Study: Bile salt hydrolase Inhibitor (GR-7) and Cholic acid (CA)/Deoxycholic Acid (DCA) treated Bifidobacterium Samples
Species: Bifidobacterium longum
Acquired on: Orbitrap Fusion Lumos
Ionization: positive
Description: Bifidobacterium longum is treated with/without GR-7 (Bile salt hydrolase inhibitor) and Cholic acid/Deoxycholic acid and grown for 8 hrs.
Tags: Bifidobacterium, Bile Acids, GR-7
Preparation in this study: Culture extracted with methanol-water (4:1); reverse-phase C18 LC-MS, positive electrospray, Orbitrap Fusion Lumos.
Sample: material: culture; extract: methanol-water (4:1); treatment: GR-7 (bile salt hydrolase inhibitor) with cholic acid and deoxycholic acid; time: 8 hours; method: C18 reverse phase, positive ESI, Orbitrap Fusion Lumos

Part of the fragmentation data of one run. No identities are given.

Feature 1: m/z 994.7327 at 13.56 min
Ion m/z  Rel. Int. (%)
323.9641  2
492.4781  74
506.4512  4
506.4938  100
520.5097  15
734.7029  26

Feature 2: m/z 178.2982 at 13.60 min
Ion m/z  Rel. Int. (%)
67.0677  8
121.0886  17
134.0965  100
135.9052  7
145.9488  7
149.1200  54
163.1359  28

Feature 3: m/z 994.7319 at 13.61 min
Ion m/z  Rel. Int. (%)
488.4827  4
492.4782  81
506.4502  3
506.4939  100
506.5379  2
520.5094  21
524.5049  5
608.2106  2
734.7032  32
938.4797  2

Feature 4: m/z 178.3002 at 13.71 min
Ion m/z  Rel. Int. (%)
117.0568  7
132.0206  7
134.0965  100
135.1042  9
146.1657  7
149.1200  53
149.9740  7
154.0253  7
163.1358  22
164.0029  7

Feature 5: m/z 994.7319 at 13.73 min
Ion m/z  Rel. Int. (%)
275.8570  3
406.8477  2
488.4821  3
492.4779  67
506.4511  4
506.4937  100
520.5095  27
524.5045  3
616.4817  2
734.7028  30

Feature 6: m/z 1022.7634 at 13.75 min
Ion m/z  Rel. Int. (%)
502.5000  2
520.5096  100
534.5250  5
538.5207  3
762.7344  13

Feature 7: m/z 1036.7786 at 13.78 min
Ion m/z  Rel. Int. (%)
520.5084  2
534.5252  100
552.5354  4
776.7496  14

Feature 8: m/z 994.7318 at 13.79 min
Ion m/z  Rel. Int. (%)
258.3239  2
266.2671  2
492.4781  62
506.4938  100
520.5095  29
524.5065  4
708.2667  2
734.7029  27

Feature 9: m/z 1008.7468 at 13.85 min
Ion m/z  Rel. Int. (%)
506.4939  100
506.5385  3
520.4689  2
520.5098  39
524.5027  2
748.7184  22

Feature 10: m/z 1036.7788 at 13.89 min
Ion m/z  Rel. Int. (%)
516.5150  3
534.5252  100
548.5382  2
552.5366  4
776.7495  14

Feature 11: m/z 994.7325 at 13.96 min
Ion m/z  Rel. Int. (%)
200.9724  3
488.4836  3
492.4782  54
506.4939  100
506.5379  3
520.5096  31
532.3043  3
716.6797  3
734.7034  20
873.7507  3

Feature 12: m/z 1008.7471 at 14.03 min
Ion m/z  Rel. Int. (%)
168.9196  4
229.1846  4
270.0775  4
364.0043  4
493.9835  4
506.4508  4
506.4926  100
520.5085  53
560.7745  4
748.7164  22

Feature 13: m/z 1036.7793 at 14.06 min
Ion m/z  Rel. Int. (%)
516.5143  3
534.5253  100
552.5363  4
776.7498  10

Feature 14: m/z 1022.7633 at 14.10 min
Ion m/z  Rel. Int. (%)
392.0585  2
446.7094  2
502.4985  2
520.5100  100
520.5554  3
534.5242  3
538.5220  3
762.7332  15

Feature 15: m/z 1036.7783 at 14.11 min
Ion m/z  Rel. Int. (%)
516.5156  2
534.5253  100
552.5339  5
776.7495  14

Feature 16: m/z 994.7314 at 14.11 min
Ion m/z  Rel. Int. (%)
139.1559  4
294.8084  5
394.4837  6
492.4776  63
506.4930  100
520.5089  45
539.4550  5
654.1082  5
668.0209  5
734.7031  30

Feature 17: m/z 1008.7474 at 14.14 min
Ion m/z  Rel. Int. (%)
506.4937  100
520.5094  43
524.5060  3
534.5249  2
538.5200  3
733.5701  2
748.7189  23

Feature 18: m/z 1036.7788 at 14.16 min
Ion m/z  Rel. Int. (%)
516.5151  4
534.5251  100
552.5362  4
776.7494  14

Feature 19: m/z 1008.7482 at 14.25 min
Ion m/z  Rel. Int. (%)
488.4823  2
506.4936  100
520.5096  21
524.5046  4
748.7186  19

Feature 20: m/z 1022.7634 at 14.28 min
Ion m/z  Rel. Int. (%)
520.5095  100
520.5557  3
538.5192  3
762.7341  16

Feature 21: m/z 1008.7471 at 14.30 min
Ion m/z  Rel. Int. (%)
488.4832  2
506.4938  100
520.5098  15
524.5046  4
748.7182  17

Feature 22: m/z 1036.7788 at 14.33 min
Ion m/z  Rel. Int. (%)
534.5252  100
552.5367  4
776.7495  19

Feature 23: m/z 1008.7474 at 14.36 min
Ion m/z  Rel. Int. (%)
488.4837  2
506.4936  100
520.5094  12
524.5048  4
748.7182  12

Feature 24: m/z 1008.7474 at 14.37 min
Ion m/z  Rel. Int. (%)
221.7522  8
261.7865  9
291.2677  7
322.9732  10
498.8626  10
506.4927  58
507.4961  100
508.4995  62
749.7222  14
750.7244  22

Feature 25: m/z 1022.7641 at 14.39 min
Ion m/z  Rel. Int. (%)
502.4993  2
520.5095  100
520.5549  2
534.5259  4
538.5200  5
762.7343  15

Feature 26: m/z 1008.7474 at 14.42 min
Ion m/z  Rel. Int. (%)
488.4828  3
506.4937  100
520.5096  10
524.5044  3
748.7182  18

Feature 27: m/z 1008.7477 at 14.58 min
Ion m/z  Rel. Int. (%)
488.4833  3
506.4937  100
520.5093  16
524.5044  4
748.7181  14

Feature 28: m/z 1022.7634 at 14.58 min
Ion m/z  Rel. Int. (%)
520.4631  3
520.5095  100
520.5555  3
534.5270  5
538.5221  4
762.7338  14

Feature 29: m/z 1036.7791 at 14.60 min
Ion m/z  Rel. Int. (%)
516.5153  3
534.5253  100
548.5423  2
552.5352  4
776.7504  13

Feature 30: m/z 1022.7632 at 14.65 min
Ion m/z  Rel. Int. (%)
520.5098  100
534.5269  5
538.5198  3
762.7357  11

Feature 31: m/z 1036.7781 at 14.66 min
Ion m/z  Rel. Int. (%)
516.5132  3
534.5253  100
548.5421  2
552.5346  4
776.7496  14

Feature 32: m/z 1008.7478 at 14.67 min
Ion m/z  Rel. Int. (%)
506.4929  59
507.4961  100
508.4993  81
520.5079  10
521.5118  19
522.5154  20
535.5281  5
547.1311  5
749.7206  5
750.7225  27

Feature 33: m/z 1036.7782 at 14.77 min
Ion m/z  Rel. Int. (%)
516.5129  2
534.5251  100
552.5357  4
776.7498  22

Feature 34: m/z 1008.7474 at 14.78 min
Ion m/z  Rel. Int. (%)
488.4823  3
506.4927  100
520.5084  35
524.5037  4
748.7162  14

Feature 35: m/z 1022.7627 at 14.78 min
Ion m/z  Rel. Int. (%)
191.8545  2
351.0294  3
352.3229  3
520.4637  3
520.5092  100
534.5262  3
538.5235  4
609.8490  3
627.3683  2
762.7325  15

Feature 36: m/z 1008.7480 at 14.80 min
Ion m/z  Rel. Int. (%)
506.4922  56
507.4957  100
508.4045  5
508.4989  78
520.5078  19
521.5119  33
522.5140  25
598.2584  5
749.7205  10
750.7219  41

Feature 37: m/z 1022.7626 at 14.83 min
Ion m/z  Rel. Int. (%)
108.1259  2
119.8646  2
205.1163  3
264.1865  3
332.1019  4
385.8842  3
454.1873  3
520.5095  100
628.8197  4
762.7343  16

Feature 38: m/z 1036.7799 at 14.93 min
Ion m/z  Rel. Int. (%)
516.5144  3
534.5251  100
552.5363  3
776.7498  12

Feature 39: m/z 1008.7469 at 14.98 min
Ion m/z  Rel. Int. (%)
488.4824  2
506.4927  100
520.5084  44
524.5030  4
534.5247  3
748.7165  18

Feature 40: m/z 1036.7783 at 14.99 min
Ion m/z  Rel. Int. (%)
516.5154  2
534.5253  100
552.5359  4
776.7507  15

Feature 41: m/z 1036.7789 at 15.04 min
Ion m/z  Rel. Int. (%)
516.5137  3
534.5249  100
552.5353  4
776.7488  11

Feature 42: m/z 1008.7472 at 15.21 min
Ion m/z  Rel. Int. (%)
262.2223  5
506.4931  53
507.4966  100
508.4997  66
520.5086  10
521.5118  19
522.5148  11
547.8875  6
750.7224  25
878.1699  5

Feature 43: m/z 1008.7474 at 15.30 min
Ion m/z  Rel. Int. (%)
319.7238  3
506.4935  61
507.4972  100
508.5002  83
520.5099  9
521.5131  16
522.5160  14
524.7527  4
749.7228  6
750.7249  23

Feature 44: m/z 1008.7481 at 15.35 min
Ion m/z  Rel. Int. (%)
488.4834  3
506.4939  100
520.5099  17
524.5048  4
748.7191  14

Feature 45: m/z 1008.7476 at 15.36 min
Ion m/z  Rel. Int. (%)
155.1048  2
506.4944  53
507.4974  100
508.5006  70
520.5097  8
521.5137  19
522.5168  11
526.5106  3
749.7283  5
750.7253  23

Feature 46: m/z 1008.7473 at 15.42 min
Ion m/z  Rel. Int. (%)
352.3777  4
506.4926  62
507.4959  100
508.4996  83
520.5091  11
521.5112  22
522.5159  16
525.5079  5
749.7243  8
750.7230  33

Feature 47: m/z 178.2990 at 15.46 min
Ion m/z  Rel. Int. (%)
53.0684  4
75.9885  4
86.9886  6
121.0887  13
133.1374  4
134.0965  100
135.1047  7
149.1200  48
159.8170  5
163.1357  20

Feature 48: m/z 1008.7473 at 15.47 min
Ion m/z  Rel. Int. (%)
488.4834  3
506.4941  100
520.5100  22
524.5049  4
748.7194  17

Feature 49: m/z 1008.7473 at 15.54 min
Ion m/z  Rel. Int. (%)
488.4835  3
506.4935  100
520.5094  25
524.5043  3
748.7182  11

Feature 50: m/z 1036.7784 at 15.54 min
Ion m/z  Rel. Int. (%)
516.5142  2
534.5253  100
552.5360  3
776.7500  14

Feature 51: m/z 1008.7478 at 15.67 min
Ion m/z  Rel. Int. (%)
488.4840  3
506.4941  100
520.5100  37
524.5046  4
748.7188  17

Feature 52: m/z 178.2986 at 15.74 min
Ion m/z  Rel. Int. (%)
111.0526  5
121.0888  12
134.0965  100
135.1046  7
149.1200  43
162.1283  10
163.1357  23

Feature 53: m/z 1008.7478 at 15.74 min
Ion m/z  Rel. Int. (%)
267.1554  5
360.7513  7
506.4930  49
507.4962  100
508.4994  63
520.5074  19
521.5122  32
522.5154  28
749.7195  10
750.7243  26

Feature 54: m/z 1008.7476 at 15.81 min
Ion m/z  Rel. Int. (%)
506.4931  56
507.4962  100
508.4997  84
520.5089  19
521.5123  39
522.5151  32
661.3380  6
735.6460  6
748.7144  7
750.7255  14

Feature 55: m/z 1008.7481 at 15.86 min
Ion m/z  Rel. Int. (%)
442.8630  6
506.4931  48
507.4962  100
508.4993  91
520.5084  28
521.5128  40
522.5153  40
543.7873  6
574.4481  6
750.7217  35

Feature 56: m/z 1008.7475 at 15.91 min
Ion m/z  Rel. Int. (%)
488.4832  3
506.4936  100
520.5095  49
524.5042  4
748.7179  23

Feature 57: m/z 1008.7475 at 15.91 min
Ion m/z  Rel. Int. (%)
506.4930  59
507.4961  100
508.4995  79
520.5079  25
521.5117  41
522.5142  29
624.4616  5
749.7175  6
750.7233  34
894.7586  6

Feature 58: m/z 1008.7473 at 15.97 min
Ion m/z  Rel. Int. (%)
488.4828  3
506.4928  100
520.5085  44
524.5030  4
748.7167  17

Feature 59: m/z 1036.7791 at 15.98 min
Ion m/z  Rel. Int. (%)
516.5150  3
534.5253  100
552.5363  3
776.7499  12

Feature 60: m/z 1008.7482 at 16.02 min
Ion m/z  Rel. Int. (%)
488.4836  3
506.4936  100
520.5095  46
524.5043  4
748.7178  24

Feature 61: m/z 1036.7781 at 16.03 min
Ion m/z  Rel. Int. (%)
516.5161  2
534.5254  100
552.5359  4
776.7502  13

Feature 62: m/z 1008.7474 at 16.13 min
Ion m/z  Rel. Int. (%)
488.4822  3
506.4928  100
520.5085  48
524.5030  4
748.7167  18

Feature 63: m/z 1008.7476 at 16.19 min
Ion m/z  Rel. Int. (%)
502.4979  2
506.4929  100
520.5087  43
524.5034  4
748.7167  20

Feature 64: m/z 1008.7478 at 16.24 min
Ion m/z  Rel. Int. (%)
506.4937  100
520.5096  43
524.5047  4
748.7184  24

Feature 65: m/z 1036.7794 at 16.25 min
Ion m/z  Rel. Int. (%)
516.5151  2
534.5253  100
552.5361  4
776.7496  10

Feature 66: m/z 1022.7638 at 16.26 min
Ion m/z  Rel. Int. (%)
207.2534  3
291.9912  3
296.3243  3
372.0192  2
400.9515  3
520.5096  100
520.5544  3
534.5231  3
538.5224  3
762.7337  19

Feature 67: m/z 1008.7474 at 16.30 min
Ion m/z  Rel. Int. (%)
506.4939  100
520.5098  40
524.5050  3
748.7191  21

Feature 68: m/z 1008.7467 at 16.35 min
Ion m/z  Rel. Int. (%)
488.4841  3
506.4936  100
520.5095  44
524.5052  2
748.7186  18

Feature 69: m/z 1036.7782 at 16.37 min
Ion m/z  Rel. Int. (%)
516.5143  2
534.5251  100
552.5354  4
776.7493  11

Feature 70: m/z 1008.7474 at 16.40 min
Ion m/z  Rel. Int. (%)
488.4826  3
506.4928  100
520.5085  49
524.5035  4
748.7168  19

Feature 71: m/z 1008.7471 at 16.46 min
Ion m/z  Rel. Int. (%)
506.4936  100
520.5095  49
524.5049  4
748.7182  25

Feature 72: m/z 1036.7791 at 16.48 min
Ion m/z  Rel. Int. (%)
516.5139  3
534.5250  100
552.5353  3
776.7495  12

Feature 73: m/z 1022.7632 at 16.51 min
Ion m/z  Rel. Int. (%)
502.4977  3
520.5095  100
520.5546  3
534.5244  4
538.5208  4
762.7332  12

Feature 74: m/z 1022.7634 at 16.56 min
Ion m/z  Rel. Int. (%)
501.2318  4
503.5016  6
520.5089  59
521.5127  100
535.5284  5
718.6305  4
762.7288  4
763.7372  21
956.9601  3
974.9099  3

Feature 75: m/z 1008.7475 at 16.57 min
Ion m/z  Rel. Int. (%)
488.4825  3
506.4927  100
520.5084  49
524.5030  4
534.5240  2
538.5181  2
748.7167  18

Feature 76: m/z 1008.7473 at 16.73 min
Ion m/z  Rel. Int. (%)
488.4836  3
506.4939  100
520.5098  51
520.5547  2
524.5045  3
538.5208  3
748.7184  20

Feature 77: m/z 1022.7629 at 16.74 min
Ion m/z  Rel. Int. (%)
502.5001  2
520.5096  100
534.5256  10
538.5203  5
762.7338  25

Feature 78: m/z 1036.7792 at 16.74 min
Ion m/z  Rel. Int. (%)
516.5149  3
534.5251  100
552.5356  3
776.7496  10

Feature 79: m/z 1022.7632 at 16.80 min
Ion m/z  Rel. Int. (%)
502.4983  3
520.4636  2
520.5098  100
534.5253  10
538.5209  3
762.7340  10

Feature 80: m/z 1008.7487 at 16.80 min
Ion m/z  Rel. Int. (%)
488.4825  3
506.4928  100
506.5381  2
520.5085  52
524.5031  5
534.5221  2
748.7165  24

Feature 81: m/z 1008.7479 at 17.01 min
Ion m/z  Rel. Int. (%)
488.4823  4
506.4928  100
520.5085  40
524.5038  2
748.7167  13

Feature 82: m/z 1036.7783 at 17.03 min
Ion m/z  Rel. Int. (%)
332.2238  2
534.5253  100
552.5379  3
776.7499  13

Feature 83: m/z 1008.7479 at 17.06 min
Ion m/z  Rel. Int. (%)
488.4829  5
506.4937  100
506.5381  2
520.5095  45
524.5052  3
748.7181  14

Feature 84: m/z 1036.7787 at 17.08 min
Ion m/z  Rel. Int. (%)
516.5140  3
534.5250  100
552.5334  4
776.7510  11

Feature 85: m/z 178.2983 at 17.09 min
Ion m/z  Rel. Int. (%)
53.9006  4
63.9267  4
71.9748  4
121.0886  10
134.0965  100
149.1200  52
162.1278  5
163.1354  14

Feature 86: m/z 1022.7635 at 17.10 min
Ion m/z  Rel. Int. (%)
502.5000  3
520.5097  100
534.5255  5
538.5205  4
762.7344  12

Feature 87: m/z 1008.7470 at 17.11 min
Ion m/z  Rel. Int. (%)
488.4820  3
506.4926  100
506.5393  2
520.5081  39
524.5025  3
748.7157  13

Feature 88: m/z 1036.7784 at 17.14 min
Ion m/z  Rel. Int. (%)
516.5156  3
534.5253  100
552.5377  2
776.7509  12

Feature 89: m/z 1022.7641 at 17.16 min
Ion m/z  Rel. Int. (%)
502.4978  2
520.5095  100
534.5250  7
538.5203  4
762.7343  11

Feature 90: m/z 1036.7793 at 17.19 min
Ion m/z  Rel. Int. (%)
516.5168  3
534.5253  100
552.5359  5
744.2885  2
776.7502  19

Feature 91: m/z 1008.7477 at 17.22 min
Ion m/z  Rel. Int. (%)
488.4829  2
506.4937  100
520.5096  38
524.5036  3
748.7178  20

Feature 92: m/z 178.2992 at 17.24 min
Ion m/z  Rel. Int. (%)
113.1215  6
121.0887  15
134.0965  100
135.1047  9
149.1201  50
163.1357  20

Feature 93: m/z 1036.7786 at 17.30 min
Ion m/z  Rel. Int. (%)
173.1855  4
221.1726  4
282.1593  4
293.0186  4
298.2484  4
316.0570  4
534.4811  6
534.5246  100
776.7476  15
904.0126  5

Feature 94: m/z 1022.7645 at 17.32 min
Ion m/z  Rel. Int. (%)
502.4996  3
520.5096  100
534.5253  9
538.5198  4
762.7344  11

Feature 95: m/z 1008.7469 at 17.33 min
Ion m/z  Rel. Int. (%)
488.4826  3
506.4929  100
506.5382  2
520.5087  36
524.5040  4
748.7169  11

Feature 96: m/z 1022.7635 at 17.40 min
Ion m/z  Rel. Int. (%)
502.4987  3
520.5096  100
534.5252  10
538.5203  4
762.7341  14

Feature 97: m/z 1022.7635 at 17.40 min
Ion m/z  Rel. Int. (%)
212.0770  4
393.0694  5
457.1746  4
520.5080  47
521.5120  100
522.5149  87
535.5264  7
536.5286  7
574.6179  6
764.7385  18

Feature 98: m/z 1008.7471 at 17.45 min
Ion m/z  Rel. Int. (%)
488.4830  3
506.4928  100
520.5085  37
524.5032  4
748.7164  15

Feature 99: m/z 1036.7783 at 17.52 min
Ion m/z  Rel. Int. (%)
516.5146  3
534.5249  100
552.5351  3
776.7491  13

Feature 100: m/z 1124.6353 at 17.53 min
Ion m/z  Rel. Int. (%)
120.0806  10
217.1336  10
245.1286  9
342.1815  12
455.2657  16
472.2925  9
583.3246  33
781.4612  39
926.4995  100
1124.6344  69

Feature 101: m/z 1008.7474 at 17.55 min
Ion m/z  Rel. Int. (%)
488.4835  2
506.4935  100
520.5095  32
524.5047  3
748.7180  20

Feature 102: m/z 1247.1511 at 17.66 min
Ion m/z  Rel. Int. (%)
120.0805  100
129.1019  79
136.0757  48
1195.7477  49
1237.6107  68
1237.9487  46
1241.8347  54
1243.0502  45
1244.8982  50
1245.0789  45

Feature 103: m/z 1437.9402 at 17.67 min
Ion m/z  Rel. Int. (%)
1315.3462  52
1380.3014  48
1390.1018  51
1397.6519  100
1407.8992  54
1408.2062  53
1429.5392  52
1429.7242  51
1435.2490  65
1435.5015  68

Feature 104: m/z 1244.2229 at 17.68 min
Ion m/z  Rel. Int. (%)
120.0805  81
129.1021  83
1017.5318  84
1097.2883  79
1120.5179  100
1164.1613  91
1164.3096  78
1226.6415  76
1235.3409  89
1236.0101  88

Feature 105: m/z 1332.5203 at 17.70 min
Ion m/z  Rel. Int. (%)
129.1021  80
428.1759  69
517.2971  72
560.3906  76
654.7639  69
763.4421  80
794.3446  83
1205.0850  84
1316.3315  100
1318.7921  88

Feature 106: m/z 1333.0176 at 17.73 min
Ion m/z  Rel. Int. (%)
372.3121  32
910.7209  34
999.0119  39
1244.4780  36
1262.3033  68
1318.1051  44
1321.0061  67
1321.5210  48
1327.3772  36
1331.3031  100

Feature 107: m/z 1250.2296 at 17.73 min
Ion m/z  Rel. Int. (%)
122.8644  71
178.2238  71
194.0975  74
245.0607  67
254.8111  75
327.1844  87
538.6895  84
553.8792  87
568.1618  100
1110.6659  78

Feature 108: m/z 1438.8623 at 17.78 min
Ion m/z  Rel. Int. (%)
283.1437  74
314.1764  64
353.3802  58
530.6442  80
533.2753  67
698.1795  69
944.6099  60
1310.3870  67
1397.6761  100
1436.4010  84

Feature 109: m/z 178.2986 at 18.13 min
Ion m/z  Rel. Int. (%)
53.9338  33
66.0232  40
72.9947  35
75.0261  100
118.9676  47
132.0809  41
